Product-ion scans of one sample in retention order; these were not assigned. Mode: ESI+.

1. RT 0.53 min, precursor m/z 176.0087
<peaks>
77.0007 , 30
77.9871 , 106
78.0128 , 74
86.0026 , 381
86.9921 , 479
95.0094 , 999
95.0723 , 57
95.1071 , 23
95.9993 , 71
96.9697 , 23
104.0153 , 478
105.0116 , 59
107.0001 , 80
109.9866 , 60
113.0177 , 55
116.0057 , 429
116.9948 , 47
125.0085 , 75
129.0061 , 42
137.0001 , 38
146.0104 , 53
</peaks>

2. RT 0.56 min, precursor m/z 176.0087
<peaks>
72.0810 , 71
86.0038 , 347
86.9918 , 91
87.9685 , 48
95.0090 , 999
95.9971 , 174
104.0141 , 327
106.9992 , 164
108.9942 , 46
109.9857 , 70
116.0026 , 244
125.0136 , 136
146.0056 , 216
</peaks>

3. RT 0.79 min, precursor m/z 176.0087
<peaks>
70.0637 , 84
77.9875 , 60
86.0017 , 600
86.9977 , 431
93.1087 , 76
94.9526 , 67
95.0076 , 999
96.0009 , 210
97.9247 , 36
97.9944 , 52
99.0052 , 102
104.0126 , 384
105.0258 , 69
106.9988 , 44
108.9928 , 60
116.0049 , 142
125.0110 , 202
146.0065 , 198
</peaks>

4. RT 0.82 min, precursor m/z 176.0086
<peaks>
76.9975 , 181
77.9837 , 62
86.0027 , 479
86.9925 , 69
94.8590 , 54
95.0084 , 999
96.0033 , 185
96.9964 , 55
99.9321 , 47
104.0131 , 218
107.0017 , 41
109.1355 , 62
116.0048 , 487
118.9908 , 36
120.9663 , 34
125.0099 , 50
146.0057 , 55
152.9924 , 57
</peaks>

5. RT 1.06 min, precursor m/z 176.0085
<peaks>
77.9898 , 62
79.0212 , 43
85.0636 , 53
86.0020 , 494
86.9917 , 75
95.0075 , 999
95.0977 , 53
96.0079 , 61
97.0045 , 63
104.0155 , 396
105.0165 , 55
108.9945 , 58
116.0053 , 653
125.0091 , 197
146.0054 , 133
</peaks>

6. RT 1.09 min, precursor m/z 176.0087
<peaks>
76.9968 , 79
77.9865 , 60
86.0044 , 573
86.9929 , 103
95.0086 , 999
96.0002 , 201
104.0132 , 454
107.9849 , 91
108.0137 , 53
116.0038 , 425
117.0051 , 54
117.9996 , 95
125.0000 , 57
146.0041 , 39
152.9475 , 41
</peaks>

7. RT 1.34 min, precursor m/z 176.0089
<peaks>
76.9964 , 98
78.9935 , 63
79.0205 , 45
86.0035 , 444
86.9984 , 94
94.8915 , 93
95.0093 , 999
95.0425 , 46
102.9528 , 85
104.0143 , 205
105.0156 , 61
108.0134 , 66
116.0034 , 379
116.9961 , 166
125.0121 , 126
126.0088 , 45
146.0078 , 52
</peaks>

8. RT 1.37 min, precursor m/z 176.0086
<peaks>
74.9704 , 48
83.9948 , 40
86.0040 , 264
87.9974 , 65
95.0095 , 999
95.0566 , 35
95.9984 , 76
96.9993 , 39
104.0135 , 193
116.0056 , 212
118.9465 , 19
125.0101 , 33
146.0063 , 168
</peaks>

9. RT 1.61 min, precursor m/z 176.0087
<peaks>
69.9867 , 54
77.9924 , 82
79.0218 , 54
85.9782 , 53
86.0048 , 539
86.9929 , 252
89.9832 , 128
95.0082 , 999
95.0988 , 60
95.1208 , 75
96.0093 , 368
97.0063 , 59
97.9157 , 26
97.9956 , 73
100.9390 , 51
102.9514 , 38
104.0150 , 731
107.0000 , 229
107.9849 , 143
108.0914 , 30
109.9876 , 112
110.9868 , 52
113.0149 , 103
116.0038 , 290
125.0112 , 131
136.9618 , 41
146.0092 , 561
156.9801 , 59
</peaks>

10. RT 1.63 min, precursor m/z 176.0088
<peaks>
76.9971 , 148
77.9877 , 42
86.0008 , 106
86.9919 , 88
87.9293 , 32
95.0092 , 999
96.0064 , 91
99.0060 , 44
104.0140 , 478
105.0115 , 38
106.9766 , 40
106.9996 , 62
116.0056 , 209
119.0049 , 21
120.9649 , 17
125.0110 , 168
125.0382 , 34
145.9588 , 21
146.0101 , 116
</peaks>

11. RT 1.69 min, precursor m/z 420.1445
<peaks>
91.0547 , 22
105.0710 , 12
119.0475 , 15
137.0593 , 230
138.0550 , 62
139.0625 , 10
148.0477 , 22
152.0702 , 10
153.0748 , 12
162.0557 , 50
213.0893 , 18
226.0918 , 14
236.0741 , 22
238.0882 , 15
255.0855 , 12
265.0806 , 13
266.0724 , 20
270.0789 , 13
272.0917 , 26
281.0729 , 13
282.0772 , 70
283.0852 , 78
284.0910 , 88
285.1021 , 25
296.0900 , 58
297.0969 , 14
402.1370 , 12
420.1459 , 999
</peaks>

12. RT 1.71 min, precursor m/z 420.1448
<peaks>
105.0463 , 21
105.0660 , 14
109.0869 , 11
124.0449 , 20
132.0469 , 21
137.0586 , 184
138.0552 , 31
148.0376 , 15
149.0458 , 23
152.0611 , 11
162.0556 , 66
236.0713 , 37
237.0529 , 13
237.0819 , 21
238.0854 , 56
263.0760 , 17
266.0851 , 67
272.0883 , 45
281.0657 , 13
282.0332 , 16
282.0752 , 60
283.0803 , 42
284.0929 , 102
296.0942 , 63
297.0880 , 12
346.1487 , 11
418.1277 , 34
420.1468 , 999
</peaks>

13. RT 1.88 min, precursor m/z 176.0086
<peaks>
71.0037 , 41
72.9877 , 36
76.9983 , 132
77.9883 , 82
79.0200 , 55
86.0032 , 270
86.9911 , 109
87.9209 , 39
94.8898 , 34
95.0090 , 999
95.0848 , 34
95.1197 , 40
95.9986 , 92
97.0054 , 93
97.9928 , 38
99.9856 , 45
104.0131 , 743
107.9899 , 38
108.0127 , 40
109.0090 , 65
116.0062 , 460
117.9999 , 38
118.9926 , 36
119.0133 , 46
125.0093 , 83
138.9775 , 54
146.0069 , 115
170.9980 , 36
</peaks>

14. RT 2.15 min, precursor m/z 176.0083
<peaks>
71.0066 , 40
74.9721 , 25
76.9990 , 65
77.9872 , 104
86.0023 , 243
86.9902 , 39
87.9985 , 38
94.9819 , 20
95.0094 , 999
95.9896 , 65
104.0143 , 286
106.9997 , 101
116.0054 , 393
117.0040 , 25
118.9898 , 23
125.0110 , 178
131.0733 , 20
136.9996 , 45
137.1063 , 21
146.0071 , 91
</peaks>

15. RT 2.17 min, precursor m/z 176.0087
<peaks>
77.9902 , 63
85.8960 , 22
86.0033 , 435
86.9920 , 181
88.0065 , 65
92.9913 , 59
94.9855 , 40
95.0093 , 999
96.0038 , 143
100.9816 , 37
102.9497 , 30
104.0143 , 393
105.0122 , 74
107.0027 , 62
108.9947 , 37
109.9893 , 34
116.0053 , 308
117.0059 , 53
118.9904 , 64
120.8545 , 26
120.9638 , 61
125.0084 , 270
146.0069 , 189
</peaks>

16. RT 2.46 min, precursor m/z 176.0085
<peaks>
76.9985 , 69
79.9899 , 28
86.0024 , 329
86.9945 , 33
91.8766 , 62
95.0092 , 999
95.9987 , 158
97.0077 , 31
99.0068 , 34
103.8795 , 61
104.0159 , 281
105.0162 , 46
106.8548 , 18
106.9296 , 37
106.9976 , 59
107.9947 , 61
109.0002 , 33
109.9847 , 23
116.0057 , 580
117.0038 , 27
118.0009 , 35
118.9555 , 47
125.0096 , 117
132.0338 , 26
146.0066 , 124
173.0014 , 35
</peaks>

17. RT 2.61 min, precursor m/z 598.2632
<peaks>
131.0486 , 105
132.0503 , 44
159.0377 , 36
161.0587 , 28
177.0575 , 48
189.0554 , 869
190.0575 , 155
191.0512 , 41
194.0446 , 19
203.0315 , 21
203.0701 , 76
204.0721 , 29
204.9985 , 23
205.0441 , 20
215.0696 , 50
219.0794 , 46
222.1147 , 26
231.0619 , 23
231.1012 , 999
232.1046 , 132
239.1059 , 20
241.0616 , 29
245.1138 , 20
258.1526 , 28
259.1012 , 156
260.1047 , 33
273.1108 , 56
308.1441 , 35
</peaks>

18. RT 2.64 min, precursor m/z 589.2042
<peaks>
150.0579 , 17
152.0965 , 21
173.0600 , 19
199.1470 , 21
202.0968 , 36
205.0474 , 20
225.0987 , 19
227.0278 , 77
230.9830 , 26
293.1167 , 26
299.0930 , 567
299.1345 , 34
300.1027 , 16
300.9147 , 20
313.1070 , 999
314.1086 , 147
315.1085 , 15
339.1656 , 22
373.0235 , 19
375.2043 , 17
391.1256 , 94
392.1329 , 18
452.1378 , 19
468.9370 , 28
</peaks>

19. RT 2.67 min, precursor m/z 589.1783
<peaks>
79.0176 , 35
103.0530 , 63
123.0444 , 239
131.0499 , 187
145.0630 , 50
148.0515 , 39
149.0608 , 772
150.0644 , 60
161.0627 , 40
162.0682 , 51
163.0765 , 456
173.0628 , 47
176.0842 , 91
177.0924 , 156
189.0882 , 108
190.0955 , 48
201.0211 , 198
202.1009 , 243
203.1056 , 107
294.1276 , 53
299.0920 , 28
311.1274 , 27
312.1372 , 253
313.1071 , 121
313.1400 , 56
391.1229 , 999
392.1324 , 86
451.1452 , 214
</peaks>

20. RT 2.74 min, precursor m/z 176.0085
<peaks>
76.9972 , 80
77.9043 , 24
78.0147 , 39
86.0029 , 321
86.0958 , 27
86.9934 , 51
87.9662 , 23
87.9978 , 58
95.0097 , 999
95.9945 , 84
96.9983 , 120
104.0145 , 569
107.0000 , 27
108.9949 , 27
109.0275 , 27
116.0057 , 307
116.1450 , 63
117.0001 , 36
118.0028 , 43
125.0091 , 90
146.0051 , 19
170.9598 , 18
</peaks>

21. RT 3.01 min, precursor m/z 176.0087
<peaks>
72.9912 , 23
76.9984 , 63
86.0036 , 324
86.9933 , 155
89.9982 , 33
94.9654 , 39
95.0094 , 999
96.0035 , 157
96.1197 , 22
97.0011 , 31
97.9925 , 28
102.9543 , 74
104.0142 , 383
105.0187 , 22
107.0011 , 41
109.9897 , 49
116.0054 , 338
117.9993 , 16
118.9412 , 19
118.9937 , 58
125.0109 , 48
137.0037 , 27
138.9767 , 33
146.0069 , 172
171.0032 , 20
</peaks>

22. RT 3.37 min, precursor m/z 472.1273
<peaks>
213.0515 , 53
218.0551 , 41
232.0094 , 68
232.0375 , 52
232.0699 , 50
233.0495 , 44
243.0566 , 44
246.0518 , 104
260.0295 , 271
260.0726 , 129
261.0409 , 88
261.0797 , 77
274.0470 , 174
287.0904 , 62
297.0726 , 41
306.0771 , 54
312.1053 , 42
315.0858 , 41
316.0945 , 583
317.0972 , 101
340.0911 , 57
341.1100 , 48
376.1194 , 44
395.0800 , 999
396.0798 , 140
437.0929 , 245
455.1017 , 585
456.1033 , 41
</peaks>

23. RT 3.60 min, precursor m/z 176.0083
<peaks>
76.9988 , 76
77.8980 , 56
77.9859 , 48
79.0237 , 64
86.0034 , 471
86.9936 , 132
89.9393 , 80
95.0092 , 999
95.1288 , 31
95.9991 , 118
98.9209 , 33
98.9932 , 69
104.0125 , 466
107.0065 , 62
116.0064 , 360
116.9984 , 36
126.9969 , 52
137.0005 , 55
146.0103 , 110
</peaks>

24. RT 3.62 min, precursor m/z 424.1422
<peaks>
135.0446 , 63
192.0417 , 69
203.0784 , 69
205.0512 , 71
206.0546 , 82
229.0468 , 47
243.0481 , 59
243.1931 , 55
244.0730 , 75
245.0469 , 109
253.0794 , 50
257.0821 , 50
257.1165 , 42
270.0911 , 53
271.0599 , 127
271.0988 , 192
272.0708 , 194
282.1239 , 53
285.1137 , 382
286.0864 , 133
286.1182 , 80
293.2989 , 42
313.1068 , 958
314.1060 , 240
328.1313 , 919
347.0612 , 43
407.1182 , 999
408.1205 , 56
</peaks>

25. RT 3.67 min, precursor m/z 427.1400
<peaks>
183.0379 , 36
187.0733 , 47
197.0606 , 58
211.0317 , 46
212.0509 , 86
213.0537 , 66
214.0293 , 46
241.0503 , 89
253.0496 , 64
254.0588 , 56
265.0482 , 41
268.0335 , 35
269.0408 , 64
270.0515 , 37
283.0610 , 83
287.1316 , 78
297.0391 , 41
297.1162 , 97
324.0141 , 58
325.0287 , 110
339.0508 , 195
339.1180 , 62
340.0596 , 38
352.0910 , 78
353.1006 , 70
395.1159 , 999
396.1149 , 142
427.1436 , 107
</peaks>

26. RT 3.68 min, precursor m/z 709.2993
<peaks>
123.0448 , 209
147.0451 , 180
153.0568 , 544
161.0612 , 131
165.0560 , 354
167.0727 , 199
175.0404 , 134
221.1183 , 368
243.1030 , 184
285.0782 , 496
297.0750 , 336
299.0967 , 136
301.1060 , 190
311.0967 , 203
313.1104 , 148
339.1261 , 132
351.1251 , 273
353.1385 , 667
369.1723 , 235
409.1276 , 720
410.1303 , 251
421.1305 , 163
423.1507 , 139
477.1939 , 999
478.2016 , 334
543.2067 , 167
585.1849 , 278
653.2417 , 552
</peaks>

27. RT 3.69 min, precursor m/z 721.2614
<peaks>
135.0423 , 151
137.0245 , 473
165.0562 , 105
166.0614 , 89
179.0680 , 73
219.1018 , 87
221.1207 , 120
243.0979 , 71
285.0795 , 211
286.0799 , 72
296.0546 , 66
297.0741 , 242
325.0710 , 119
353.1454 , 248
354.1382 , 57
367.1176 , 80
381.1351 , 377
382.1442 , 53
383.1182 , 52
391.1218 , 76
597.1456 , 151
609.1407 , 195
637.2101 , 71
653.1931 , 72
665.2102 , 407
666.2093 , 177
667.2087 , 54
721.2684 , 999
</peaks>

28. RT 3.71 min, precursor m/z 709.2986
<peaks>
123.0455 , 340
135.0446 , 209
153.0546 , 445
161.0599 , 182
165.0581 , 283
167.0714 , 208
221.1177 , 212
243.0663 , 229
257.0822 , 367
267.0639 , 171
269.0779 , 253
285.0775 , 843
297.0793 , 330
299.0933 , 361
301.1125 , 268
313.1095 , 355
351.1243 , 194
353.1385 , 999
354.1463 , 341
403.1206 , 188
409.1306 , 864
421.1294 , 335
423.1451 , 196
477.1935 , 954
478.1954 , 169
531.2091 , 185
653.2449 , 698
654.2521 , 334
</peaks>

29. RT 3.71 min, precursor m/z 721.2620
<peaks>
137.0242 , 999
137.0575 , 72
153.0547 , 74
165.0550 , 88
221.1187 , 76
256.0687 , 47
285.0735 , 67
325.0736 , 42
353.1347 , 51
365.1055 , 48
367.1257 , 121
489.1305 , 45
497.1265 , 45
501.1583 , 48
503.1327 , 41
529.1916 , 86
569.2283 , 47
585.2545 , 69
597.1472 , 150
609.1425 , 80
610.1403 , 51
621.2241 , 60
633.1792 , 59
647.2043 , 65
653.2059 , 221
665.2026 , 573
666.2106 , 126
703.2485 , 65
</peaks>

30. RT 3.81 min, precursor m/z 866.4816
<peaks>
135.0441 , 130
137.0591 , 47
147.0441 , 49
153.0542 , 66
161.0597 , 41
165.0551 , 181
167.0704 , 73
179.0706 , 111
189.0914 , 44
191.0736 , 28
191.1072 , 196
192.1102 , 23
221.1180 , 254
222.1199 , 19
233.1185 , 27
235.1321 , 20
253.0871 , 28
281.0825 , 30
295.0944 , 26
301.1075 , 53
313.1082 , 297
314.1130 , 51
357.1716 , 30
369.1715 , 441
370.1758 , 75
425.2349 , 999
426.2380 , 215
427.2419 , 30
</peaks>

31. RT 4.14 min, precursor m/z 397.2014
<peaks>
130.0833 , 39
142.0160 , 44
213.0935 , 64
224.0878 , 43
241.0877 , 80
265.1241 , 48
269.0820 , 58
269.1169 , 53
277.1278 , 54
279.1074 , 37
279.1384 , 46
281.1535 , 50
293.1149 , 70
295.1316 , 100
297.1159 , 68
307.1485 , 46
309.1374 , 45
312.1259 , 42
319.1320 , 56
323.1284 , 133
337.1398 , 41
341.0840 , 48
341.1373 , 102
342.1486 , 52
355.1586 , 148
369.2114 , 36
379.1926 , 53
397.2016 , 999
</peaks>

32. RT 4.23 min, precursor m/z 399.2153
<peaks>
107.0493 , 40
171.1180 , 46
194.0739 , 41
197.0994 , 63
199.1118 , 50
201.1238 , 53
203.0716 , 58
225.1294 , 55
227.1103 , 65
228.1184 , 38
238.0990 , 42
243.0658 , 45
254.0853 , 104
255.1029 , 63
257.0762 , 61
269.0786 , 104
269.1194 , 155
269.1645 , 77
270.1185 , 43
279.1433 , 41
293.1213 , 66
294.1297 , 38
297.1174 , 76
299.1241 , 105
310.1633 , 48
324.1744 , 38
367.1910 , 999
368.1945 , 237
</peaks>

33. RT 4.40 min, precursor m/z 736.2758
<peaks>
136.0407 , 171
149.0600 , 114
161.0573 , 238
161.0967 , 116
183.0835 , 122
237.0908 , 124
257.0916 , 125
285.1133 , 162
295.2345 , 125
308.1482 , 137
311.1193 , 192
313.1113 , 454
313.1446 , 225
328.1381 , 219
339.0544 , 258
379.1935 , 999
380.2019 , 235
391.1565 , 129
407.1197 , 240
408.1261 , 185
501.1180 , 176
517.1514 , 151
569.1753 , 303
584.2157 , 282
663.1868 , 265
681.1994 , 112
719.2549 , 440
720.2640 , 332
</peaks>

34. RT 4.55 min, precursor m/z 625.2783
<peaks>
117.0366 , 23
135.0455 , 49
161.0619 , 26
203.0338 , 17
231.0653 , 52
245.0796 , 17
257.0819 , 65
258.0855 , 18
271.0971 , 44
272.1034 , 17
287.1279 , 29
295.1346 , 50
311.1263 , 57
313.1453 , 329
314.1506 , 52
323.1263 , 23
325.1355 , 14
337.1480 , 25
351.0880 , 30
351.1938 , 51
361.1858 , 24
379.1921 , 999
380.1958 , 225
381.2099 , 34
501.1555 , 52
569.2233 , 323
570.2217 , 103
625.2843 , 267
</peaks>

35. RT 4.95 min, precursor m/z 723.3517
<peaks>
135.0826 , 15
213.0945 , 18
230.0591 , 18
243.0645 , 27
245.0818 , 68
258.0897 , 18
259.0956 , 49
260.1033 , 24
269.0904 , 18
271.0983 , 34
273.1140 , 49
285.1145 , 42
287.0859 , 27
297.1514 , 27
301.1452 , 42
313.1443 , 49
315.1606 , 27
325.1456 , 135
326.1536 , 36
327.1648 , 19
339.1540 , 88
343.1514 , 84
353.2151 , 49
354.2184 , 21
381.1533 , 32
381.2086 , 999
382.2114 , 229
383.2112 , 26
</peaks>

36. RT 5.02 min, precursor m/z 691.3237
<peaks>
213.0986 , 53
255.0677 , 51
257.0815 , 76
267.0755 , 47
269.0832 , 45
283.0925 , 58
283.1363 , 91
297.1126 , 92
309.1111 , 45
311.1289 , 94
313.1458 , 54
324.1330 , 44
325.1464 , 112
365.1752 , 137
367.2008 , 55
377.1407 , 58
377.1770 , 82
379.1935 , 210
499.1460 , 48
537.1989 , 50
555.2054 , 330
556.2039 , 81
567.2036 , 155
568.2128 , 46
623.2700 , 999
624.2743 , 208
635.2732 , 196
636.2718 , 105
</peaks>

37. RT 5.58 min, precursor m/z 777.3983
<peaks>
267.1019 , 46
295.0918 , 63
309.1131 , 107
309.1482 , 123
310.1452 , 66
311.1239 , 53
315.1579 , 45
323.1288 , 62
323.1673 , 45
325.1400 , 123
327.1591 , 88
337.1471 , 140
337.1841 , 205
339.1638 , 83
351.1509 , 89
351.1946 , 62
352.2014 , 53
363.1968 , 76
365.1750 , 999
366.1748 , 169
367.1877 , 95
379.1943 , 201
380.1992 , 990
381.2030 , 483
382.2102 , 70
709.3401 , 83
710.3303 , 46
777.4026 , 487
</peaks>

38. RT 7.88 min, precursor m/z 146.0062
<peaks>
71.9261 , 155
72.9362 , 590
77.9891 , 271
86.9680 , 75
86.9945 , 409
87.9096 , 90
88.9145 , 107
88.9528 , 71
90.9472 , 787
95.0123 , 94
95.9993 , 115
100.9434 , 70
104.9184 , 69
106.9796 , 196
107.9588 , 99
108.0109 , 84
108.9575 , 130
114.9155 , 69
115.9799 , 146
116.9100 , 482
119.9321 , 70
124.9795 , 101
125.9584 , 93
131.9749 , 77
132.9302 , 156
132.9977 , 86
134.9190 , 999
135.9281 , 76
</peaks>

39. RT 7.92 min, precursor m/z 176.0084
<peaks>
76.9966 , 60
77.1084 , 14
78.9903 , 10
86.0035 , 358
86.9950 , 54
88.0012 , 17
94.9292 , 12
95.0093 , 999
95.0829 , 10
96.0006 , 168
97.0071 , 39
98.8629 , 12
98.9862 , 15
99.0082 , 30
104.0150 , 416
107.0033 , 32
107.9908 , 14
108.9909 , 36
116.0059 , 413
116.9953 , 30
118.0016 , 59
118.9529 , 12
124.1620 , 13
125.0118 , 225
137.0059 , 56
146.0081 , 85
156.9793 , 10
</peaks>

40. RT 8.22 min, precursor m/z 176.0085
<peaks>
74.9738 , 36
76.9947 , 68
77.9858 , 51
79.0185 , 19
86.0033 , 267
86.0819 , 40
86.9908 , 94
88.0014 , 47
94.9812 , 42
95.0086 , 999
95.1109 , 24
96.0025 , 121
99.0051 , 24
100.9380 , 35
102.9525 , 18
104.0127 , 309
105.0134 , 26
116.0047 , 262
120.9623 , 49
125.0095 , 86
146.0049 , 41
</peaks>

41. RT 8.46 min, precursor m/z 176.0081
<peaks>
69.9891 , 24
78.0361 , 19
85.9830 , 71
86.0059 , 137
86.0486 , 16
95.0088 , 999
96.0063 , 77
97.0025 , 38
99.0046 , 42
100.9793 , 51
104.0142 , 254
109.0231 , 18
116.0073 , 120
120.0046 , 47
125.0123 , 70
</peaks>

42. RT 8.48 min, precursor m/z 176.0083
<peaks>
77.9845 , 25
85.9350 , 33
86.0027 , 393
86.9991 , 60
95.0092 , 999
95.9944 , 66
96.9781 , 17
100.9804 , 39
102.9524 , 27
104.0129 , 325
107.0041 , 22
116.0040 , 164
117.0134 , 65
117.9985 , 63
125.0096 , 79
146.0058 , 31
</peaks>

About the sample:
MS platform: Maxis II HD Bruker q-TOF
Run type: standard
Study: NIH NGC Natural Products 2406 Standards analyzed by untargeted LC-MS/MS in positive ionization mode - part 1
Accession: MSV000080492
